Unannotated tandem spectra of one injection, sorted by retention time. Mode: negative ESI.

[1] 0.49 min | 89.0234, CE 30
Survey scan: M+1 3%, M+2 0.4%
54.2524	3
71.5103	3
74.2298	3
75.1997	3
89.0233	100

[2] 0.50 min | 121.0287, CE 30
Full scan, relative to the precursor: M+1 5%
85.0629	3
88.2977	3
89.8227	3
93.0337	6
96.3074	3
97.7868	3
121.0287	100

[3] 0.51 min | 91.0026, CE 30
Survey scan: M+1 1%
50.8135	68
51.2240	68
60.5846	66
62.6636	83
78.1979	100

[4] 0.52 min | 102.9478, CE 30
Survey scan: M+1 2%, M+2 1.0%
59.0128	32
87.9243	100

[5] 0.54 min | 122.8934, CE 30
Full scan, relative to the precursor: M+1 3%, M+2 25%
50.0048	8
78.9971	79
81.1100	13
87.9241	29
94.9922	51
95.0128	18
122.8937	100

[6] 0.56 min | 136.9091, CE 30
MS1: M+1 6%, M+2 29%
66.0522	4
67.0181	5
87.9241	7
92.9190	100
93.0335	24
98.0570	5
108.0205	10

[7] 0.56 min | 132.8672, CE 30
53.0761	4
71.0224	4
103.9195	5
111.8670	4
132.8672	100

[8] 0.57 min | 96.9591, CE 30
78.9579	13
79.9562	6
96.9591	100

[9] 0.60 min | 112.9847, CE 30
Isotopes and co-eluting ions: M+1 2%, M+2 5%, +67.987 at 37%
68.9946	100
112.9847	4

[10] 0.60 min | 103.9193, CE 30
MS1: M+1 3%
51.2740	2
54.1383	2
55.7696	2
83.2517	2
86.4570	2
87.9242	5
103.9193	100

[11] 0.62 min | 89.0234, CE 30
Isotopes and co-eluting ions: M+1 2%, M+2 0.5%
50.2508	3
55.6584	3
78.3968	3
89.0233	100

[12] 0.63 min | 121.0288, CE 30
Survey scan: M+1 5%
52.0259	3
52.9532	2
76.9347	2
92.9589	4
93.0337	4
121.0287	100

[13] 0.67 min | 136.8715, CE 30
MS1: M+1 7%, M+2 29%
77.8956	8
92.9191	100
93.0336	44
136.8721	36

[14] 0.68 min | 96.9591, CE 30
78.9579	13
79.9563	5
96.9591	100

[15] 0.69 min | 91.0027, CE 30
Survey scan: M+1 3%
51.5020	75
52.8372	69
54.0097	62
67.3176	66
69.9817	98
73.0554	67
80.7150	70
84.2265	69
88.2682	100

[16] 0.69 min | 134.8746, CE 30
90.9235	11
90.9970	100
104.9268	8
134.8748	48

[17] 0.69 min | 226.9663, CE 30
70.9977	10
86.9928	14
102.9877	10
114.9879	46
130.9829	100
131.9838	6
158.9781	62
159.9800	4

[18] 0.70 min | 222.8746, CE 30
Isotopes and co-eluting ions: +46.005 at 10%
61.7246	17
62.1345	16
73.2520	21
92.6280	24
93.2422	23
120.7252	21
154.0622	100
157.5379	21
165.0573	62
176.9789	38

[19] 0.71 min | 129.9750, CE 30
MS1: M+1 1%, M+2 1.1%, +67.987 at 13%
61.9872	100

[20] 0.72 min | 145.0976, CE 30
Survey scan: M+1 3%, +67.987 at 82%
56.9720	4
61.9869	10
75.8759	4
101.9509	6
102.9225	6
124.8957	5
145.0977	100

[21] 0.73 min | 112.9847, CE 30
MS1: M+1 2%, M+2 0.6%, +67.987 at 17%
56.0396	37
68.9946	100
77.9276	43
84.9897	87

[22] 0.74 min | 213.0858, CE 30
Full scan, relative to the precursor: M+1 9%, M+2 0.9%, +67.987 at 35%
145.0977	100

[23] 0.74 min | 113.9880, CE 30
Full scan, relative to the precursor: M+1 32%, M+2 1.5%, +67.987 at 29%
52.0528	19
59.0126	24
71.0488	100
85.8872	23
97.0280	26

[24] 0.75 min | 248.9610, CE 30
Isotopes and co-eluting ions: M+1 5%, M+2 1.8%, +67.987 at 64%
112.9848	100

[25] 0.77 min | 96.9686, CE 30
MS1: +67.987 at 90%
78.9579	100
96.9687	12

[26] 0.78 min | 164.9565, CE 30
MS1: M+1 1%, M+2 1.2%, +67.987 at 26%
78.9579	40
96.9686	100

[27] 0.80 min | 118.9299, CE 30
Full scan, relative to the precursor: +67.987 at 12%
61.9872	64
72.0079	68
74.0236	100

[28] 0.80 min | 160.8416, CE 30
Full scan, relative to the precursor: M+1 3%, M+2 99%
160.8139	1
160.8195	1
160.8417	100
160.8634	1
160.8696	1
160.8936	1

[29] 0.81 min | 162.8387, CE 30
162.8387	100

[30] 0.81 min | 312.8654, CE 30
78.9579	100
92.9269	66
94.9242	90
104.0775	48
124.0070	60
130.0500	41
137.9236	41
165.0577	58
169.9770	41
211.0005	42
291.2416	48

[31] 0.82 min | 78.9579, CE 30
78.9179	1
78.9579	100

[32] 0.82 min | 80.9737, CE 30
50.9694	91
68.9423	100

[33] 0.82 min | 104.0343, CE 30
72.0079	85
74.0236	100
104.0345	43

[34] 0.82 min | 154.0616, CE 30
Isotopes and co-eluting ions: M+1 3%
78.9579	48
93.0447	6
94.9240	8
96.9212	4
96.9686	100
109.0399	5
136.9169	11
137.0350	5
154.0617	5

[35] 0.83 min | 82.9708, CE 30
69.4057	87
70.0512	82
74.2991	86
75.2884	82
78.7521	100

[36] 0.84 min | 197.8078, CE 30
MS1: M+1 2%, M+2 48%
160.8418	40
162.8387	100
197.8080	48

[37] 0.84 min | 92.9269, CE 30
50.7370	2
51.8349	2
52.9376	2
62.5095	2
92.9270	100

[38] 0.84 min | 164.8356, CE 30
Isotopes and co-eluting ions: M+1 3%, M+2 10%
75.0076	1
77.9445	1
88.0388	1
164.8358	100

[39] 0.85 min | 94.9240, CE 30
51.1985	2
53.1195	2
54.1036	2
94.9241	100

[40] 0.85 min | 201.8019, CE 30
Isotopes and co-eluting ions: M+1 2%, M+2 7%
164.8358	100
166.8329	33
201.8021	45

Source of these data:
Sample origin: Homo sapiens
Instrument: Thermo Q Exactive Orbitrap
Run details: strain: T24 bladder cancer cell line; material: cultured cells; time: 24 h; method: negative mode, reversed phase; treatment: normoxia (control); chromatography: Reversed phase; Acquity UPLC HSS T3 (150 x 2.1mm,1.8um)
Study: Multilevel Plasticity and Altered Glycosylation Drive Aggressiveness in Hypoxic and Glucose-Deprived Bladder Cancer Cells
